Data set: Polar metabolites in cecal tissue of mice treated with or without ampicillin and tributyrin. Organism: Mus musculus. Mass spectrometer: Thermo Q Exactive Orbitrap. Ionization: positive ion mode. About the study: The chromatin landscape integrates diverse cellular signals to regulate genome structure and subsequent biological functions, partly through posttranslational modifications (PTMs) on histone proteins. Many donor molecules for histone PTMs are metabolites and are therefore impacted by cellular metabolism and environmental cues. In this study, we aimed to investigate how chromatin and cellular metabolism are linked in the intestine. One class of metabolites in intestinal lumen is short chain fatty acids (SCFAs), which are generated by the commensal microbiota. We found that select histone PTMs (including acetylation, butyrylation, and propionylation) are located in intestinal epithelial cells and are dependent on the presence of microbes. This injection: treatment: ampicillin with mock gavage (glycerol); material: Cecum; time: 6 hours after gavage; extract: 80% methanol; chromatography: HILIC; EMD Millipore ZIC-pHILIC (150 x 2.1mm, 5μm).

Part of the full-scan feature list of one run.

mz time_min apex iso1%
72.955 0.22 4.6e4 -
72.962 0.62 4.5e4 -
72.965 0.88 4.6e4 -
72.967 1.08 4.7e4 -
72.968 1.18 5.0e4 -
72.969 1.31 4.5e4 -
72.971 1.57 4.5e4 -
125.071 1.74 1.2e5 -
766.535 1.87 6.2e5 36
792.551 1.87 1.8e5 62
754.575 1.87 1.1e5 -
654.450 1.87 8.5e4 -
832.582 1.87 8.1e4 -
764.518 1.87 6.9e4 -
647.503 1.87 6.6e4 -
493.271 1.87 5.7e4 -
492.323 1.90 4.8e5 36
729.542 1.90 4.7e5 59
753.540 1.90 4.0e5 53
740.522 1.90 3.8e5 45
716.522 1.90 3.4e5 37
704.529 1.90 3.1e5 -
825.506 1.90 2.9e5 -
469.271 1.90 2.8e5 30
727.525 1.90 2.7e5 55
845.531 1.90 2.0e5 51
777.507 1.90 1.9e5 -
652.536 1.90 1.8e5 -
752.527 1.90 1.7e5 -
752.560 1.90 1.5e5 -
675.495 1.90 1.5e5 -
841.500 1.90 1.4e5 54
672.343 1.90 1.3e5 50
448.291 1.90 1.0e5 -
583.509 1.90 1.0e5 -
704.559 1.90 9.6e4 -
728.559 1.90 9.1e4 -
780.555 1.90 9.0e4 -
739.562 1.90 8.6e4 -
735.532 1.90 7.1e4 -
